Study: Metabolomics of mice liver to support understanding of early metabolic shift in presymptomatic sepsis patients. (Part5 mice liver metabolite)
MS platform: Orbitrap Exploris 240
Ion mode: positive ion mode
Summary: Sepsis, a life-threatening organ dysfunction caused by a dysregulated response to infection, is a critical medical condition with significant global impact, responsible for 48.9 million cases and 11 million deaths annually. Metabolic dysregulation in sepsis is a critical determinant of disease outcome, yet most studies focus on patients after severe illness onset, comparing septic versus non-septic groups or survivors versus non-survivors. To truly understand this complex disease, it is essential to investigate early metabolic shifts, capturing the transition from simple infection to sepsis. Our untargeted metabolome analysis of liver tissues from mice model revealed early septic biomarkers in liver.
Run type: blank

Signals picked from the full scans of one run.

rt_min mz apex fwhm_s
8.81 601.385 1.4e5 3
8.82 123.055 1.8e5 7
8.82 90.091 1.7e5 83
8.82 172.153 1.5e5 83
8.82 177.993 1.4e5 45
8.82 179.107 1.4e5 39
8.83 548.452 1.3e5 18
8.83 300.202 1.2e5 17
8.83 97.101 1.1e5 39
8.85 310.201 3.8e5 3
8.85 227.201 2.1e5 15
8.85 277.237 1.7e5 3
8.85 267.268 1.0e5 13
8.85 246.862 8.5e4 5
8.85 189.978 8.1e4 11
8.86 344.186 3.5e5 3
8.86 332.293 3.1e5 7
8.86 239.070 2.9e5 3
8.86 351.099 2.8e5 3
8.86 681.996 1.6e5 21
8.86 227.127 1.1e5 13
8.86 282.204 9.2e4 5
8.86 199.126 8.8e4 11
8.87 318.300 1.5e5 3
8.87 317.115 1.5e5 3
8.87 107.085 8.7e4 12
8.88 223.097 3.7e5 3
8.88 217.068 1.0e5 11
8.89 288.922 1.3e5 17
8.89 86.060 7.5e4 9
8.90 309.119 2.4e5 3
8.90 115.039 1.5e5 7
8.90 326.146 1.2e5 9
8.90 364.834 8.7e4 11
8.91 445.276 1.8e5 3
8.91 374.327 1.6e5 3
8.91 413.266 1.3e5 9
8.91 654.259 9.5e4 9
8.92 203.128 4.3e5 5
8.92 281.173 3.4e5 4
8.92 378.249 2.6e5 3
8.92 143.070 2.5e5 4
8.92 111.044 1.7e5 3
8.92 388.254 1.5e5 85
8.92 476.307 9.3e4 6
8.92 190.077 8.7e4 10
8.92 468.390 8.3e4 5
8.92 499.314 7.9e4 4
8.93 299.062 3.5e5 3
8.93 411.094 3.1e5 3
8.93 299.078 2.9e5 3
8.93 149.045 2.3e5 4
8.93 181.071 2.0e5 3
8.93 163.060 1.8e5 3
8.93 281.051 1.4e5 3
8.93 406.138 1.2e5 3
8.94 503.822 1.2e5 13
8.94 335.165 1.2e5 4
8.94 99.080 9.0e4 7
8.94 193.143 8.3e4 11
8.96 553.408 1.8e5 14
8.96 330.210 1.7e5 6
8.96 158.154 1.0e5 14
8.96 357.147 1.0e5 4
8.96 385.638 9.9e4 11
8.96 89.964 8.8e4 6
8.96 711.505 8.7e4 4
8.96 134.959 8.7e4 5
8.96 125.032 7.6e4 7
8.96 251.164 7.4e4 3
8.96 113.096 7.0e4 4
8.97 317.115 4.2e5 3
8.97 207.174 1.7e5 14
8.97 83.060 1.2e5 13
8.97 543.340 1.2e5 11
8.97 121.028 9.1e4 3
8.97 97.065 9.1e4 12
8.97 600.698 8.0e4 5
8.97 136.990 6.8e4 9
8.98 359.291 2.8e5 4
8.98 685.436 1.4e5 13
8.99 173.078 1.5e5 11
8.99 378.813 9.8e4 13
8.99 236.072 8.9e4 9
8.99 137.096 7.3e4 10
9.00 381.298 3.4e5 13
9.00 217.143 3.3e5 4
9.00 281.173 3.1e5 3
9.00 332.331 2.6e5 4
9.00 250.178 1.5e5 12
9.00 258.279 1.1e5 4
9.00 158.097 7.4e4 8
9.01 277.237 3.2e5 3
9.01 683.294 1.6e5 13
9.02 359.243 3.3e5 4
9.02 293.209 1.8e5 4
9.02 133.086 1.3e5 14
9.02 415.210 1.2e5 3
9.02 87.085 7.5e4 3
9.03 659.983 1.9e5 14
